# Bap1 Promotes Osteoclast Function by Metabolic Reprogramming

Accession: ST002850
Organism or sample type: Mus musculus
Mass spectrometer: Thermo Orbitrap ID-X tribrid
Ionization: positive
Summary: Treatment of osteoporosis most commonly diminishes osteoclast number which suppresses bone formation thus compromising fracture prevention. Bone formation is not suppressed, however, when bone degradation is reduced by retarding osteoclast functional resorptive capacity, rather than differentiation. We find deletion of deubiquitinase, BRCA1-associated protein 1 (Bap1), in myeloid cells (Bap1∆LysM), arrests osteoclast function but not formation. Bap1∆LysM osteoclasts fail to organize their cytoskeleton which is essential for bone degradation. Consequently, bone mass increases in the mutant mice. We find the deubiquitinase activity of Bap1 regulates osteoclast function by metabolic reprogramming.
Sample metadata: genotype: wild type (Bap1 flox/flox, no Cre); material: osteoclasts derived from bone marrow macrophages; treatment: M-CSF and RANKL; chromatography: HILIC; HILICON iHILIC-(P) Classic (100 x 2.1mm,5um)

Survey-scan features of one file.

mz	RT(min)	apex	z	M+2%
508.288	5.03	3.8e4	-	-
238.071	5.03	3.1e4	-	-
376.128	5.03	2.6e4	-	-
291.180	5.03	2.4e4	-	-
168.066	5.03	2.4e4	-	-
531.325	5.06	1.1e5	-	-
798.576	5.06	5.7e4	-	-
482.272	5.06	5.5e4	-	-
373.219	5.06	5.4e4	-	-
876.430	5.06	5.2e4	-	-
409.244	5.06	4.9e4	-	-
99.055	5.06	4.4e4	-	-
95.060	5.06	3.4e4	-	-
276.168	5.06	3.3e4	-	-
372.142	5.06	3.0e4	-	-
130.109	5.06	2.8e4	-	-
233.915	5.06	2.0e4	-	-
152.082	5.06	1.6e4	-	-
389.251	5.09	1.7e5	-	-
102.091	5.09	1.3e5	-	-
359.265	5.09	1.2e5	-	-
349.118	5.09	1.0e5	-	-
103.039	5.09	9.8e4	-	-
798.405	5.09	9.6e4	-	-
815.462	5.09	9.0e4	1	-
521.283	5.09	8.6e4	-	-
582.325	5.09	7.9e4	-	-
391.212	5.09	7.4e4	-	-
274.176	5.09	5.0e4	-	-
571.284	5.09	4.8e4	-	-
957.887	5.09	4.6e4	-	-
614.363	5.09	4.4e4	-	-
202.180	5.09	4.4e4	-	-
348.213	5.09	4.1e4	-	-
958.089	5.09	4.1e4	-	-
554.275	5.09	4.0e4	-	-
256.221	5.09	2.6e4	-	-
234.077	5.09	1.5e4	-	-
95.049	5.11	2.1e5	-	-
542.330	5.11	1.8e5	1	-
472.290	5.11	1.7e5	2	-
393.224	5.11	1.5e5	1	17
101.017	5.11	1.3e5	-	-
162.119	5.11	1.1e5	-	-
334.161	5.11	9.2e4	-	-
486.304	5.11	8.0e4	-	-
345.225	5.11	7.7e4	-	-
687.378	5.11	7.1e4	-	-
685.424	5.11	6.7e4	-	-
194.139	5.11	6.1e4	-	-
691.352	5.11	5.6e4	2	-
345.213	5.11	4.3e4	-	-
531.350	5.11	2.9e4	-	-
456.257	5.14	1.0e5	-	-
829.442	5.14	7.1e4	-	-
302.207	5.14	6.6e4	-	-
84.081	5.14	3.3e4	-	-
166.097	5.14	2.3e4	-	-
371.240	5.14	2.2e4	-	-
97.065	5.14	1.8e4	-	-
144.982	5.17	2.0e5	-	-
348.179	5.17	1.7e5	2	-
679.369	5.17	1.2e5	2	-
361.245	5.17	1.2e5	1	-
167.048	5.17	1.1e5	-	-
446.225	5.17	1.0e5	-	-
255.218	5.17	1.0e5	-	-
678.291	5.17	7.7e4	2	-
432.282	5.17	7.5e4	-	-
662.318	5.17	7.3e4	2	-
284.184	5.17	5.1e4	-	-
731.412	5.17	4.6e4	-	-
382.209	5.17	4.6e4	-	-
400.255	5.17	4.1e4	-	-
233.113	5.17	4.0e4	-	-
531.289	5.17	4.0e4	-	-
297.684	5.17	3.4e4	-	-
564.283	5.17	3.0e4	-	-
365.218	5.17	2.9e4	-	-
166.107	5.17	2.5e4	-	-
397.223	5.17	2.5e4	-	-
586.356	5.17	2.4e4	-	-
499.324	5.17	1.6e4	-	-
168.049	5.20	1.9e5	-	-
533.329	5.20	1.6e5	1	-
450.750	5.20	1.3e5	2	-
173.478	5.20	1.1e5	-	-
569.863	5.20	1.0e5	2	-
456.293	5.20	7.2e4	-	-
763.409	5.20	6.3e4	-	-
865.477	5.20	5.5e4	2	-
102.055	5.20	5.1e4	-	-
607.320	5.20	4.9e4	-	-
573.299	5.20	4.8e4	-	-
423.236	5.20	4.5e4	-	-
429.737	5.20	4.1e4	-	-
444.293	5.20	4.1e4	-	-
320.693	5.20	3.7e4	-	-
677.243	5.20	3.3e4	-	-
486.293	5.20	2.9e4	-	-
167.052	5.20	2.8e4	-	-
306.941	5.20	2.6e4	-	-
151.022	5.20	2.6e4	-	-
124.076	5.20	2.5e4	-	-
214.144	5.20	2.2e4	-	-
284.959	5.23	2.0e5	-	-
147.121	5.23	2.0e5	-	-
144.102	5.23	1.1e5	-	-
75.026	5.23	9.1e4	-	-
428.287	5.23	8.6e4	-	-
74.024	5.23	7.5e4	-	-
348.070	5.23	7.3e4	-	-
214.091	5.23	6.3e4	-	-
555.786	5.23	3.7e4	2	-
188.035	5.23	3.4e4	-	-
386.222	5.23	3.3e4	-	-
545.304	5.23	3.0e4	-	-
400.923	5.23	2.8e4	-	-
456.963	5.23	2.7e4	-	-
190.977	5.23	2.4e4	-	-
97.076	5.23	2.3e4	-	-
836.429	5.23	2.3e4	-	-
636.085	5.26	1.5e5	-	-
317.218	5.26	1.1e5	1	-
910.923	5.26	1.0e5	2	-
509.254	5.26	4.7e4	2	-
472.923	5.26	3.9e4	-	-
584.801	5.26	3.9e4	2	-
392.149	5.26	3.7e4	-	-
332.193	5.26	3.5e4	-	-
515.319	5.26	3.3e4	-	-
573.335	5.26	3.0e4	-	-
506.272	5.26	2.4e4	-	-
556.345	5.26	2.4e4	-	-
538.270	5.26	2.0e4	-	-
480.281	5.26	1.9e4	-	-
443.214	5.26	1.9e4	-	-
503.283	5.26	1.9e4	-	-
383.218	5.26	1.5e4	-	-
190.053	5.29	1.6e5	-	-
524.271	5.29	1.2e5	1	-
403.212	5.29	9.8e4	1	-
502.152	5.29	7.3e4	-	-
324.678	5.29	6.2e4	-	-
494.261	5.29	5.4e4	-	-
779.395	5.29	4.8e4	3	-
470.309	5.29	4.7e4	-	-
370.091	5.29	3.9e4	-	-
288.192	5.29	3.7e4	-	-
514.791	5.29	3.3e4	2	-
460.288	5.29	3.2e4	-	-
407.232	5.29	3.2e4	-	-
217.155	5.29	3.1e4	-	-
456.233	5.29	2.9e4	-	-
516.777	5.29	2.7e4	-	-
478.266	5.29	2.5e4	-	-
531.408	5.29	2.4e4	-	-
547.801	5.29	2.3e4	-	-
288.167	5.29	2.3e4	-	-
96.044	5.29	2.1e4	-	-
561.335	5.29	2.1e4	-	-
304.187	5.29	2.0e4	-	-
107.060	5.29	1.4e4	-	-
559.303	5.32	1.3e5	2	-
414.271	5.32	1.0e5	1	-
325.703	5.32	7.6e4	2	-
555.288	5.32	6.8e4	1	-
403.230	5.32	6.7e4	-	-
935.472	5.32	6.5e4	-	-
630.357	5.32	6.2e4	-	-
415.242	5.32	5.6e4	1	-
272.172	5.32	5.1e4	-	-
468.293	5.32	4.3e4	-	-
779.226	5.32	4.0e4	3	-
342.166	5.32	3.9e4	-	-
638.003	5.32	3.8e4	3	-
873.795	5.32	3.8e4	-	-
460.252	5.32	3.5e4	-	-
400.708	5.32	3.3e4	2	-
283.176	5.32	2.8e4	-	-
595.291	5.32	2.7e4	-	-
586.790	5.32	2.7e4	-	-
341.206	5.32	2.1e4	-	-
369.213	5.32	2.1e4	-	-
432.245	5.32	1.5e4	-	-
298.097	5.32	1.5e4	-	-
415.212	5.32	1.3e4	-	-
430.277	5.34	1.6e5	1	-
511.287	5.34	1.1e5	-	-
444.282	5.34	5.9e4	-	-
302.136	5.34	5.0e4	-	-
747.400	5.34	4.4e4	-	-
585.288	5.34	3.6e4	-	-
369.225	5.34	3.6e4	-	-
440.743	5.34	3.6e4	-	-
305.687	5.34	3.3e4	-	-
133.063	5.34	3.3e4	-	-
413.124	5.34	3.0e4	-	-
260.160	5.34	3.0e4	-	-
364.117	5.34	1.9e4	-	-
